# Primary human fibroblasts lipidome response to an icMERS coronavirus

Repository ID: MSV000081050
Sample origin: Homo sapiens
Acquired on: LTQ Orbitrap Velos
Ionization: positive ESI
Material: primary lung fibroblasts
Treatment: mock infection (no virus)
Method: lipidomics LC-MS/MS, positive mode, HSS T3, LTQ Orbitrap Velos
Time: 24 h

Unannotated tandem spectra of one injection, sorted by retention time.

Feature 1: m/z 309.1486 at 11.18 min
strong (>30%): 221.1318 253.1508 277.1626 291.2533
medium (5-30%): 263.2626 273.2646
weak (<5%): 115.0680 208.1677

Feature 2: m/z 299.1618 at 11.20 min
strong (>30%): 281.2778
medium (5-30%): 149.0563 197.0502 199.0729 235.2360 239.1449 240.8784 243.2006 245.2563 253.3148 255.2777 263.2747 271.2680 279.1914

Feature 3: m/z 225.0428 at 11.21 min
strong (>30%): 166.9574
medium (5-30%): 105.0333 184.8889 184.9675 207.1746 209.0289 211.0081
weak (<5%): 109.1009 179.1801

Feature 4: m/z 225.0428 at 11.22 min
strong (>30%): 207.1720 208.9579
medium (5-30%): 99.1270 104.9382 123.1219 137.1034 165.1017 167.0269 179.1939 189.1416 193.2186 211.0365
weak (<5%): 71.0896 126.9708

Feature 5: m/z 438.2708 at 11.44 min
strong (>30%): 393.2311 421.2502
medium (5-30%): 392.2671 420.3696

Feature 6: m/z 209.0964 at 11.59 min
strong (>30%): 149.0679 191.0842
medium (5-30%): 95.1149 109.0994 120.9780 123.0628 125.1563 130.9792 137.0759 151.1314 153.0994 167.0977 173.0076 181.0305

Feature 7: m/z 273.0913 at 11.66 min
strong (>30%): 273.0914
weak (<5%): 135.0806 149.0600 187.1114 215.1429 255.1742

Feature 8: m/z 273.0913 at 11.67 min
strong (>30%): 217.1639 245.2156 255.2115
medium (5-30%): 149.0083 151.0384 163.1729 175.1523 189.1066 201.2032 203.1695 215.2226 227.1618 229.1421 256.2151

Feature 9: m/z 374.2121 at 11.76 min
strong (>30%): 329.2218 356.3387
medium (5-30%): 328.3815 330.1215 355.3661 357.2929
weak (<5%): 311.1651 339.3029

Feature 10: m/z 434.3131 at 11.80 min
strong (>30%): 102.1174 323.0334 349.0601 376.3215 389.2133 416.3247 417.3545 425.3662 426.1125
medium (5-30%): 321.0813 333.8983 375.2816 385.2672 393.1971

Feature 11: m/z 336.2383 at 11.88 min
strong (>30%): 291.1251
medium (5-30%): 235.2397 276.1894 318.2127

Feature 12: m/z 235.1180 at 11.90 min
strong (>30%): 97.0040 151.1007 165.0432 179.0274 217.1329
medium (5-30%): 109.0269 118.0776 123.0616 137.0489 149.1107 175.2163 177.0733 193.1151 207.1563

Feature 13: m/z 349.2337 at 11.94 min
strong (>30%): 331.3129
medium (5-30%): 123.0417 149.1129 195.1935 199.1572 233.1203 247.1617 289.2231 293.1855 302.2931 303.2728 305.1968 313.3797 332.2543

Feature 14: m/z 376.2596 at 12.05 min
strong (>30%): 293.2324 302.2502 358.2989 359.3608
medium (5-30%): 135.0934 209.1472 271.2232 290.0938 292.0990 306.2484 319.2971 320.8191 331.2836 341.2726

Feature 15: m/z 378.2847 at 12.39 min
strong (>30%): 361.3439
medium (5-30%): 145.1222 217.1247 289.1994
weak (<5%): 73.0113

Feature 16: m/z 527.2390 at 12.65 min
strong (>30%): 437.4215 442.3144
medium (5-30%): 254.2134 263.2411 335.2754 414.2561 443.0592 469.2008 471.3400 482.3896 483.2401 491.2078 493.5137 510.4668

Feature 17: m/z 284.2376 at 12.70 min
strong (>30%): 256.3073 266.2302 267.2578
medium (5-30%): 168.9290 206.0161 211.1405 224.1598 225.0749 225.9180 227.0578 228.1062 231.2047 239.2128 253.2495

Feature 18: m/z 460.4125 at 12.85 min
strong (>30%): 348.2830
medium (5-30%): 140.0516 321.3253 349.3336 404.2344 442.5199 443.3774

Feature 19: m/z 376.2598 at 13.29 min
strong (>30%): 293.2776 306.2432 358.2380 359.1552
medium (5-30%): 209.2264 218.1089 243.1084 248.2362 291.0016 292.3331 302.1790 316.1896 318.0011 331.2625

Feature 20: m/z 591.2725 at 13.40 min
strong (>30%): 403.1801 493.4041 504.3047 533.3550 547.1938 556.4349 561.5012 569.0259 573.3731 574.4948 582.4870
medium (5-30%): 265.1497 360.1959 509.2280

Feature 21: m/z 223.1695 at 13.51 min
strong (>30%): 223.1709
medium (5-30%): 164.9577
weak (<5%): 105.0331 145.0648 148.0843 151.0755 152.0789 166.0944 182.9692 204.1461 205.1220 205.1491 207.0330

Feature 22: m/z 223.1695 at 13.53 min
strong (>30%): 205.1815
medium (5-30%): 123.0938 139.0674 148.9475 163.1462 165.1013 167.1668 177.0971 178.9484 181.1670 195.0978 206.1220 207.0080 209.1104

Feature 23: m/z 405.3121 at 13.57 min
strong (>30%): 169.0993 170.0424
medium (5-30%): 170.9925 187.1152 219.1389 292.2231 387.2911
weak (<5%): 155.0566 347.1851 388.2706

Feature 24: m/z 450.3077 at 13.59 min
strong (>30%): 392.2958 432.4039
medium (5-30%): 365.3846 375.3727 390.2083 393.3329 394.1732 415.1327 420.3463 433.3537 442.3373
weak (<5%): 337.7647 347.3138 367.0452

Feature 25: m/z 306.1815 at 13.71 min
strong (>30%): 222.1198 223.1540 288.2767
medium (5-30%): 149.9578 166.1626 167.1306 185.1051 236.2347 246.0854 260.3246 262.1615 269.0832 271.2446 289.2987

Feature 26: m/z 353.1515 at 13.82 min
strong (>30%): 335.2902
medium (5-30%): 217.1605 225.1620 233.2294 265.2751 293.2263 295.3082 297.2584 307.2697 309.2583 317.3695 323.3409 336.3665
weak (<5%): 195.2431

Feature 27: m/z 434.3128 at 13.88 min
strong (>30%): 322.8426 376.4620 390.6539 416.3752 417.3474
medium (5-30%): 321.0269 324.9945 374.8060 378.4179 392.3889 399.2386 402.2419 425.6725 426.4489

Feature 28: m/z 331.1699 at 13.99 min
strong (>30%): 271.2690 295.1875 313.2484
medium (5-30%): 148.0934 149.1503 203.1941 209.1862 253.1006 255.1049 261.2739 314.2832
weak (<5%): 189.1378 217.1934 287.3077

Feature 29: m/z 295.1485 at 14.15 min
strong (>30%): 217.0796 277.2504
medium (5-30%): 167.0757 179.1236 209.2543 235.1708 249.2540 251.1681 253.1159 267.2493 278.3206
weak (<5%): 169.1551 171.1492 239.1651

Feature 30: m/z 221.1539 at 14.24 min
strong (>30%): 203.2043
medium (5-30%): 97.1209 99.0953 133.0768 151.1498 163.2021 164.1398 166.0900 175.1627 179.2016 193.1735

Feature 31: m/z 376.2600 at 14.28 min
strong (>30%): 358.3107 359.2637
medium (5-30%): 98.0836 99.1349 178.1282 236.1953 260.8895 288.1624 291.2018 293.3359 302.2471 316.2707 327.9420 331.2436

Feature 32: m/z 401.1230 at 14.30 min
strong (>30%): 299.1453 300.2205 301.2821 383.3336
medium (5-30%): 199.2002 200.0507 200.9932 327.4065 329.2618 341.3044 343.2448 345.1743 356.8923 384.3027

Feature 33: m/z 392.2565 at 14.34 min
strong (>30%): 307.1847 308.1888 374.2439
medium (5-30%): 306.1825

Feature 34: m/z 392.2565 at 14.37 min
strong (>30%): 374.2585
medium (5-30%): 306.1895 307.2029 308.1883

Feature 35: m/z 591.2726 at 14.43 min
strong (>30%): 552.9517 573.8651 574.5646 582.6760
medium (5-30%): 371.2394 429.3986 453.1595 459.7813 478.4945 504.4291 506.4412 531.2033 533.5026 573.0136

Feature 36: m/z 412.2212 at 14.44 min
strong (>30%): 355.1508 356.1583
medium (5-30%): 257.0902 313.1526 412.2209
weak (<5%): 298.0801

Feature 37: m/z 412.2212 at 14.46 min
strong (>30%): 355.1602 356.1693
medium (5-30%): 313.2526 369.2614
weak (<5%): 357.2509 395.3386

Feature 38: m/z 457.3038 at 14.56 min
strong (>30%): 399.2826
medium (5-30%): 372.1414 373.2944 439.4092
weak (<5%): 123.0755 449.2905

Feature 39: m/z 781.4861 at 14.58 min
strong (>30%): 390.2755 721.5490
medium (5-30%): 306.3454 595.2067 631.3390 676.5891 696.4165 697.3679 723.4693 737.7956 755.0418 763.0930 763.7747 764.7874

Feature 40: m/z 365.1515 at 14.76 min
strong (>30%): 305.2933 307.3130 347.3063
medium (5-30%): 149.0835 191.2108 243.1887 245.0685 247.1332 263.2458 309.2714 320.3672 323.2305 329.3619 346.4060

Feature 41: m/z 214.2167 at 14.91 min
strong (>30%): 71.0751 158.0407 196.2473 197.2408
medium (5-30%): 100.0326 113.0895 136.9794 139.0757 144.0487 154.1398 155.0723 167.9008 169.1272 178.1238

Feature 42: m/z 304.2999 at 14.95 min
strong (>30%): 286.2396 287.1913
medium (5-30%): 91.1137 149.0051 164.1537 183.1408 206.0235 221.2479 231.2175 248.1874 249.1745 258.1506 260.2947 272.2203

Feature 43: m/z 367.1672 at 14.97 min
strong (>30%): 309.1513 340.0934 349.2624
medium (5-30%): 239.2737 245.1391 261.1603 277.2463 307.3023 321.2102 331.3634 350.3027
weak (<5%): 251.2687 265.1114 339.2928

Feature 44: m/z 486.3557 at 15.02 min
strong (>30%): 469.1107
medium (5-30%): 343.4211 399.3531 415.0269 423.2126 425.3182 426.2249 430.3991 440.9549 443.3338 451.5429 486.3568
weak (<5%): 334.9754 444.7943

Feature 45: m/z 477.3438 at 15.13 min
strong (>30%): 390.2693
medium (5-30%): 102.1049 417.0991 432.3927 459.3660 460.3553 469.0170
weak (<5%): 364.3085

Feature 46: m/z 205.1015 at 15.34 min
strong (>30%): 147.0165 149.0584 163.1339 164.0659 177.1682 187.1696 198.0449 199.1412 202.1608 203.1335
medium (5-30%): 95.1030 118.0805 187.9516 200.0704

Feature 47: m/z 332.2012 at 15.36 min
strong (>30%): 219.1571 314.3713 315.2239
medium (5-30%): 149.0265 167.0725 183.1928 204.9425 247.0923 274.0544 276.2448 287.2913 290.2683 297.3024 302.1277

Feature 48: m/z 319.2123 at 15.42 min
strong (>30%): 197.1721 263.1063
medium (5-30%): 207.0652 301.2225

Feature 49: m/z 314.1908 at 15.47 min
strong (>30%): 296.3128 297.2205
medium (5-30%): 219.1166
weak (<5%): 279.3268

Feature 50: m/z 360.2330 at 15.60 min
strong (>30%): 342.2859 343.3141
medium (5-30%): 223.1295 231.1995 232.0569 262.1924 271.2664 275.0226 300.1981 302.0025 304.2258 315.3390 324.3442 352.2525

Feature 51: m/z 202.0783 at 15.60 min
strong (>30%): 202.0780
weak (<5%): 142.1593

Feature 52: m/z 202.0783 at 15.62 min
strong (>30%): 142.1502 185.0999
medium (5-30%): 97.0773 124.1588 129.1595 131.1707 132.1440 154.0473 155.1568 157.0021 160.1278 173.0861 174.2226 198.2299

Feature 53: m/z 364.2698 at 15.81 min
strong (>30%): 319.2809 326.3436 346.3480 347.2361
medium (5-30%): 135.0610 203.2515 250.2390 252.2399 263.1009 301.2782 306.8654 309.3425 321.0388 327.2384

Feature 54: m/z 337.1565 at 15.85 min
strong (>30%): 281.2503 319.3271
medium (5-30%): 123.0931 149.1820 165.0629 193.1348 195.2023 235.2407 277.1949 295.3286 301.3308
weak (<5%): 81.0909 139.0334 253.1603

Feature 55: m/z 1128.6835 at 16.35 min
strong (>30%): 1111.7249
medium (5-30%): 329.2380 353.2365 477.3545 1007.6166 1111.1052
weak (<5%): 521.3306 1067.6206

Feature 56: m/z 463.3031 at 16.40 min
strong (>30%): 405.4281 445.3429 446.3335 454.8024
medium (5-30%): 337.3009 362.2268 376.4341 403.3545 404.7383 417.4991 427.2356 455.5027
weak (<5%): 370.8652 418.3579

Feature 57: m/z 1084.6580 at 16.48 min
strong (>30%): 1067.6724
medium (5-30%): 329.2031 477.4217 963.6276

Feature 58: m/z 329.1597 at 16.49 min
strong (>30%): 98.9839 187.1120 268.2634
medium (5-30%): 117.0700 129.0179 149.0585 174.9920 179.0684 206.1248 209.0964 226.8852 251.1433 260.1871 269.1892

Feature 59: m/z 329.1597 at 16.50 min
strong (>30%): 269.2216 273.0578
medium (5-30%): 187.1236 207.1466 209.2156 213.0235 217.0272 251.0156 253.0818 259.1902 268.2974 311.2804
weak (<5%): 205.1839 312.3236

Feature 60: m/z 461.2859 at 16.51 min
strong (>30%): 255.1362 269.7964 271.0111 279.7317 394.0860 423.4394 432.9257
